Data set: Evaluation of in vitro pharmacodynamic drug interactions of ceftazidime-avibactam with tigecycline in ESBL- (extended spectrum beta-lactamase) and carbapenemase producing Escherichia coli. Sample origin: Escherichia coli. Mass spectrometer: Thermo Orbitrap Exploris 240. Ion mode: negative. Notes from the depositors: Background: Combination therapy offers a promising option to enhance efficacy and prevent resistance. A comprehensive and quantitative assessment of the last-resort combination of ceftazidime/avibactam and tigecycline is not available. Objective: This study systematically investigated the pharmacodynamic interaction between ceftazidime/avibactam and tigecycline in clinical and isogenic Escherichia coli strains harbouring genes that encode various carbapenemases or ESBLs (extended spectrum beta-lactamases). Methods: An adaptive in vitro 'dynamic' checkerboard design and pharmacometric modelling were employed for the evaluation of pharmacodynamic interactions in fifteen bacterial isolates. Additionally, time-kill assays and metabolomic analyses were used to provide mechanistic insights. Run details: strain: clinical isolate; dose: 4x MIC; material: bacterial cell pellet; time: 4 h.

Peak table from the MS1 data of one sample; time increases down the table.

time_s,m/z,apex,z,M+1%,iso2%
452,319.9543,1.1e5,-,-,-
452,247.0938,1.0e5,-,-,-
452,302.9283,8.2e4,-,-,-
453,244.0456,1.9e5,-,-,-
453,268.9017,1.3e5,-,-,-
453,277.9316,1.2e5,-,-,-
453,368.0385,1.0e5,-,-,-
453,273.9897,1.0e5,-,-,-
453,173.9577,9.8e4,-,-,-
453,154.0608,8.5e4,-,-,-
453,198.9546,1.6e6,-,-,-
453,229.0833,1.2e6,1,11,-
453,92.9281,1.2e6,-,-,-
453,133.0523,7.5e5,-,-,-
453,185.0571,1.9e5,-,-,-
453,169.0604,1.7e5,-,-,-
453,231.0721,1.3e5,-,-,-
453,70.9462,1.3e5,-,-,-
454,257.9250,1.9e5,-,-,-
454,250.9455,1.1e5,-,-,-
454,200.9514,9.9e4,-,-,-
455,72.9432,9.1e4,-,-,-
455,117.0195,1.6e6,-,-,-
457,217.0201,9.7e4,-,-,-
457,174.9645,9.3e4,-,-,-
457,132.8866,1.1e6,-,-,-
458,89.0245,8.7e5,-,-,-
458,75.0089,3.5e5,-,-,-
458,164.8399,2.1e6,-,-,-
458,159.9058,8.2e5,-,-,-
458,134.8951,8.1e5,-,-,-
458,83.0252,4.7e5,-,-,-
458,224.0407,3.8e5,-,-,-
458,223.0443,1.1e5,-,-,-
459,170.0921,6.0e5,1,5,-
459,302.0180,1.4e5,-,-,-
460,249.1266,1.5e5,-,-,-
460,156.0436,2.0e6,1,4,31
460,166.8353,8.2e5,-,-,-
460,132.8681,6.7e5,-,-,-
461,158.8470,2.9e5,-,-,-
461,221.8428,1.3e5,-,-,-
462,134.8949,1.2e6,-,-,-
462,257.8195,1.0e6,-,-,-
462,255.8224,1.0e6,-,-,-
462,173.8315,6.1e5,-,-,-
462,180.0880,2.5e5,-,-,-
462,235.9740,1.7e5,-,-,-
462,219.8456,1.6e5,-,-,-
462,189.8616,1.1e5,-,-,-
462,258.8192,8.9e4,-,-,-
462,156.0436,1.5e6,-,-,-
462,159.9058,1.3e6,-,-,-
462,166.8358,8.1e5,1,16,-
462,186.9250,4.3e5,-,-,-
462,259.8164,4.1e5,-,-,-
462,192.9589,2.0e5,-,-,-
462,202.0266,1.6e5,-,-,-
462,206.9748,1.5e5,-,-,-
462,116.9727,1.2e5,-,-,-
462,261.8927,1.2e5,-,-,-
462,146.0461,9.1e4,-,-,-
463,156.9912,2.4e5,-,-,-
463,141.0172,8.4e5,-,-,-
463,217.0033,6.3e5,1,9,-
463,166.8369,4.7e5,-,-,-
463,172.8324,4.6e5,-,-,-
463,161.9031,1.2e5,-,-,-
463,234.9760,9.8e4,-,-,-
464,61.0182,1.7e6,-,-,-
464,179.9559,2.2e5,-,-,-
464,203.0234,1.8e5,-,-,-
464,160.9063,1.1e5,-,-,-
464,181.9531,1.0e5,-,-,-
465,89.0245,8.1e5,-,-,-
466,276.9782,2.9e5,-,-,-
466,314.9058,2.0e5,-,-,-
466,300.9683,1.5e5,-,-,-
466,278.9753,1.2e5,-,-,-
466,172.8426,9.1e4,-,-,-
467,61.0182,1.6e6,-,-,-
467,128.0355,1.0e6,-,-,-
467,312.9087,4.9e5,-,-,-
467,168.9144,1.7e5,-,-,-
467,311.9124,1.2e5,-,-,-
467,60.0183,8.9e4,-,-,-
467,234.9313,8.5e4,-,-,-
467,331.9193,1.7e5,-,-,-
467,329.9231,1.6e5,-,-,-
467,251.9455,8.2e4,-,-,-
467,154.9477,8.1e4,-,-,-
468,275.9356,1.0e5,-,-,-
468,61.0182,9.1e5,-,-,-
468,73.0296,4.4e5,-,-,-
469,140.9761,9.4e4,-,-,-
470,133.0523,4.2e5,-,-,-
470,215.1291,1.2e5,1,22,-
471,89.0245,8.3e5,-,-,-
471,70.9462,1.6e5,-,-,-
471,99.0089,1.4e5,-,-,-
472,73.0296,7.4e5,-,-,-
472,187.0979,4.6e5,1,13,-
472,173.0822,4.5e5,1,9,-
472,112.9858,4.4e5,-,-,-
472,145.0509,4.2e5,-,-,-
472,116.0355,3.7e5,1,5,10
472,105.0195,1.4e5,-,-,-
472,112.9995,1.0e5,-,-,-
472,142.9732,9.0e4,-,-,-
472,128.0355,2.1e6,1,5,-
472,131.0352,4.9e5,1,8,-
472,133.0523,4.2e5,-,-,-
472,159.0666,2.5e5,1,10,-
472,121.0330,1.5e5,-,-,-
472,72.9432,1.4e5,-,-,-
473,201.1135,1.5e5,-,-,-
473,162.9827,8.9e4,-,-,-
473,197.9582,1.7e5,-,-,-
473,102.0198,1.3e5,-,-,-
474,198.9546,7.6e5,-,-,-
475,88.0041,2.4e5,-,-,-
475,151.0264,1.2e5,-,-,-
475,89.0245,1.1e6,-,-,-
476,182.9303,8.3e5,-,-,-
476,258.9213,3.9e5,-,-,-
476,276.9319,3.4e5,-,-,-
476,254.9389,1.0e5,-,-,-
476,164.8398,1.1e6,-,-,-
476,329.9230,1.8e5,-,-,-
476,257.9250,9.4e4,-,-,-
477,330.9193,7.2e5,1,22,45
477,171.8344,3.0e5,-,-,-
477,252.9419,2.9e5,-,-,-
477,185.9280,8.9e4,-,-,-
478,128.8924,2.2e6,-,-,-
478,159.9057,1.4e6,-,-,-
478,208.9349,1.4e6,-,-,-
478,132.8866,9.1e5,-,-,-
478,92.9281,9.0e5,-,-,-
478,286.9123,3.0e5,-,-,-
478,87.0089,2.3e5,-,-,-
478,250.9818,1.8e5,-,-,-
478,300.9683,1.8e5,-,-,-
478,142.0512,1.5e5,-,-,-
478,336.8989,1.5e5,-,-,-
478,288.9092,1.3e5,-,-,-
478,313.9086,1.3e5,-,-,-
478,209.9345,1.3e5,-,-,-
478,98.0249,1.2e5,-,-,-
478,271.2282,1.1e5,-,-,-
478,278.9752,9.5e4,-,-,-
478,75.0089,5.6e5,-,-,-
478,210.9319,4.7e5,-,-,-
478,276.9782,2.7e5,-,-,-
478,159.8454,2.6e5,-,-,-
478,115.0403,1.4e5,-,-,-
478,119.0352,8.0e4,-,-,-
479,195.8111,1.4e6,-,-,-
479,167.8347,7.7e5,-,-,-
479,136.8919,3.8e5,-,-,-
479,179.9559,2.0e5,-,-,-
479,171.1030,1.4e5,-,-,-
479,161.9031,1.2e5,-,-,-
479,181.9530,9.8e4,-,-,-
480,165.8376,2.4e6,-,-,-
480,162.8427,2.2e6,-,-,-
480,164.8399,1.9e6,-,-,-
480,134.8949,1.3e6,-,-,-
480,89.0245,1.3e6,1,4,-
480,166.8352,7.9e5,-,-,-
480,174.8274,7.4e5,-,-,-
480,186.9249,5.8e5,-,-,-
480,166.8369,4.2e5,-,-,-
480,134.8651,4.1e5,-,-,-
480,161.8426,3.4e5,-,-,-
480,176.9813,3.0e5,-,-,-
480,194.9061,2.8e5,-,-,-
480,158.8470,2.3e5,-,-,-
480,136.8635,2.1e5,-,-,-
480,175.8285,1.7e5,-,-,-
480,61.9874,1.1e5,-,-,-
480,178.9785,1.1e5,-,-,-
480,147.0680,1.0e5,-,-,-
480,180.8598,9.1e4,-,-,-
480,183.9273,8.8e4,-,-,-
480,187.0726,8.7e4,-,-,-
480,60.0173,2.3e6,1,3,-
480,210.9501,2.2e6,1,14,-
480,174.8292,1.7e6,-,-,-
480,132.8681,8.6e5,-,-,-
480,108.9021,7.7e5,-,-,-
480,176.8264,5.9e5,-,-,-
480,269.2125,3.6e5,-,-,-
480,206.9748,2.7e5,-,-,-
480,192.9588,2.1e5,-,-,-
480,316.7231,1.2e5,-,-,-
480,213.8800,8.7e4,-,-,-
480,85.9997,8.4e4,-,-,-
480,90.0190,8.3e4,-,-,-
481,141.0172,2.2e6,-,-,-
481,153.8689,4.6e5,-,-,-
481,110.8992,4.5e5,-,-,-
481,174.8398,2.8e5,-,-,-
481,172.8427,2.7e5,-,-,-
481,297.2438,2.5e5,1,30,-
481,189.8617,2.2e5,-,-,-
481,193.8158,2.0e5,-,-,-
481,119.9472,1.5e5,-,-,-
481,123.9023,1.4e5,-,-,-
481,146.9662,1.2e5,-,-,-
481,332.6974,1.2e5,-,-,-
481,334.6945,9.9e4,-,-,-
481,232.8539,8.2e4,-,-,-
481,105.9896,1.2e5,-,-,-
482,89.0245,1.3e6,-,-,-
482,83.0252,8.6e5,1,4,-
482,196.9946,1.5e5,-,-,-
482,102.0562,1.4e5,-,-,-
482,231.0357,1.1e5,-,-,-
482,118.9697,1.0e5,-,-,-
482,94.9655,1.0e5,-,-,-
483,221.0309,6.1e5,-,-,-
483,101.0246,1.4e5,-,-,-
483,116.0719,8.9e4,-,-,-
483,156.9866,3.2e5,-,-,-
483,304.8563,8.8e4,-,-,-
484,283.2645,3.3e5,-,-,-
484,404.8311,9.4e4,-,-,-
485,230.9236,1.6e5,-,-,-
485,402.8338,1.2e5,-,-,-
485,502.8079,9.1e4,-,-,-
485,510.8392,8.7e4,-,-,-
485,500.8104,8.4e4,-,-,-
485,241.2176,8.1e4,-,-,-
485,328.9009,9.4e5,1,6,42
485,396.9803,2.9e5,1,18,28
485,118.9310,1.3e5,-,-,-
485,332.8963,9.9e4,-,-,-
485,844.8279,8.5e4,-,-,-
485,410.9043,8.4e4,-,-,-
486,338.9298,9.7e5,1,8,19
486,436.9069,8.9e5,1,11,32
486,426.8781,8.0e5,1,10,60
486,524.8548,4.8e5,1,11,77
486,534.8837,3.7e5,1,17,38
486,299.0027,3.2e5,-,-,-
486,532.9254,2.6e5,1,21,35
486,632.8604,2.4e5,1,15,33
486,720.8087,1.4e5,-,-,-
486,412.8627,1.3e5,-,-,-
486,356.9418,1.2e5,-,-,-
486,722.8062,1.1e5,-,-,-
486,730.8375,9.3e4,-,-,-
486,314.8851,9.1e4,-,-,-
486,650.8721,8.2e4,-,-,-
486,414.8600,8.1e4,-,-,-
486,608.8160,8.1e4,-,-,-
487,548.8993,2.2e6,1,13,35
487,61.0182,2.0e6,-,-,-
487,646.8760,9.6e5,1,18,42
487,336.9715,5.1e5,1,8,-
487,434.9486,5.0e5,1,14,21
487,744.8530,3.4e5,1,29,49
487,240.9525,2.7e5,-,-,-
487,622.8315,2.5e5,1,19,75
487,454.9183,1.6e5,-,-,-
487,494.9570,1.6e5,1,31,48
487,412.9578,1.4e5,-,-,-
487,552.8951,1.3e5,-,-,-
487,842.8290,1.1e5,-,-,-
487,430.8734,9.7e4,-,-,-
487,818.7858,8.0e4,-,-,-
487,156.9869,5.1e5,-,-,-
487,128.9598,8.1e4,-,-,-
488,156.9650,2.4e5,-,-,-
488,157.0184,2.2e5,-,-,-
488,159.9655,1.9e5,-,-,-
488,630.9022,1.4e5,-,-,-
488,156.9847,1.2e5,-,-,-
488,420.9331,8.9e4,-,-,-
488,238.9942,2.7e5,1,11,5
488,314.9805,1.2e5,1,20,-
488,157.0192,1.1e5,-,-,-
489,510.9344,8.1e4,-,-,-
490,156.9964,2.6e5,-,-,-
490,130.0876,9.5e4,-,-,-
490,61.0183,1.8e6,-,-,-
490,235.9740,2.5e5,1,10,-
491,117.0195,4.4e5,-,-,-
491,137.1048,2.9e5,-,-,-
492,61.0182,2.0e6,-,-,-
492,61.9884,1.3e6,-,-,-
492,221.0310,5.1e5,1,8,6
492,352.2137,1.6e5,1,16,-
492,240.9699,1.2e5,-,-,-
492,266.0787,9.3e4,1,28,-
492,212.1156,8.3e4,-,-,-
492,89.0245,9.0e5,-,-,-
492,179.0384,1.9e5,1,7,-
492,221.1549,8.7e4,-,-,-
493,117.0195,4.0e5,-,-,-
493,127.0015,3.1e5,-,-,-
493,234.9761,1.9e5,1,6,-
495,61.9884,1.8e6,-,-,-
495,117.0196,3.5e5,-,-,-
496,89.0245,9.3e5,-,-,-
497,75.0089,2.5e5,-,-,-
497,196.9946,1.1e5,-,-,-
497,202.0293,1.0e5,-,-,-
497,134.0475,8.4e4,-,-,-
497,117.0196,3.3e5,-,-,-
497,94.9655,9.6e4,-,-,-
498,143.9917,1.2e5,-,-,-
498,136.8634,9.7e4,-,-,-
498,61.0182,1.9e6,-,-,-
498,127.0017,2.7e5,-,-,-
498,75.0089,2.4e5,-,-,-
499,162.9402,6.4e5,-,-,-
499,123.9023,1.7e5,-,-,-
499,187.0102,8.1e4,-,-,-
499,105.9896,8.1e4,-,-,-
500,174.0023,8.4e4,-,-,-
501,217.0033,1.1e6,-,-,-
501,132.8681,4.4e5,-,-,-
501,60.0173,2.3e6,-,-,-
501,61.0183,1.8e6,-,-,-
501,136.8635,1.2e5,-,-,-
503,180.9239,1.0e5,-,-,-
503,215.0331,9.0e4,-,-,-
504,61.0182,1.9e6,-,-,-
504,75.0089,2.2e5,-,-,-
505,201.0258,1.7e6,1,11,-
505,127.0015,2.5e5,-,-,-
505,146.9662,2.0e6,-,-,-
505,61.0182,1.9e6,-,-,-
505,136.8635,1.1e5,-,-,-
506,117.0197,2.8e5,-,-,-
506,73.0296,2.7e5,-,-,-
506,142.9755,2.4e5,-,-,-
507,75.0089,2.1e5,-,-,-
508,60.0174,2.3e6,-,-,-
508,146.9662,1.9e6,-,-,-
508,112.9858,2.7e5,-,-,-
508,250.9819,9.1e4,-,-,-
509,61.0183,1.7e6,-,-,-
509,179.0384,8.9e4,-,-,-
510,61.0182,1.9e6,-,-,-
510,89.0245,7.6e5,-,-,-
510,73.0296,3.0e5,-,-,-
512,61.0183,1.8e6,-,-,-
512,203.0234,2.2e5,-,-,-
514,61.0182,1.9e6,-,-,-
515,170.8335,1.5e6,-,-,-
515,136.8634,1.2e5,-,-,-
515,176.8264,8.8e4,-,-,-
516,85.9997,1.0e5,-,-,-
517,134.8949,2.8e5,-,-,-
518,170.8335,1.8e6,-,-,-
518,168.8366,1.2e6,-,-,-
518,132.8681,4.5e5,-,-,-
518,208.9349,1.4e5,-,-,-
518,176.8264,1.3e5,-,-,-
519,172.8324,1.7e5,-,-,-
520,61.0182,1.9e6,-,-,-
520,89.0245,7.2e5,-,-,-
520,134.8652,2.8e5,-,-,-
521,132.8681,5.1e5,-,-,-
521,136.8635,1.3e5,-,-,-
522,61.0182,1.9e6,-,-,-
523,170.8335,2.3e6,1,5,47
523,168.8365,1.4e6,-,-,-
523,134.8949,5.8e5,-,-,-
523,174.8292,4.3e5,-,-,-
523,155.0020,3.0e5,-,-,-
523,136.8919,1.9e5,-,-,-
523,174.8274,1.8e5,1,21,83
523,195.8555,9.1e4,-,-,-
523,134.8663,1.4e5,-,-,-
523,197.8525,1.1e5,-,-,-
524,170.0921,2.1e5,-,-,-
524,167.8370,9.9e4,-,-,-
525,146.9662,2.3e6,-,-,-
525,194.9061,1.1e5,-,-,-
525,116.9287,1.1e5,-,-,-
526,121.9443,9.6e4,-,-,-
526,127.0015,1.0e6,-,-,-
526,119.9472,3.1e5,-,-,-
526,180.9238,8.2e4,-,-,-
527,221.0309,1.2e6,-,-,-
527,244.0553,2.4e5,-,-,-
528,265.0751,1.5e6,-,-,-
528,159.0777,6.9e5,-,-,-
528,320.9974,4.6e5,-,-,-
528,299.0066,2.2e5,-,-,-
528,403.0008,8.4e5,-,-,-
528,567.0062,7.3e5,-,-,-
528,241.0809,5.9e5,-,-,-
528,731.0120,2.4e5,-,-,-
529,141.0391,1.0e6,-,-,-
529,118.9697,8.7e5,-,-,-
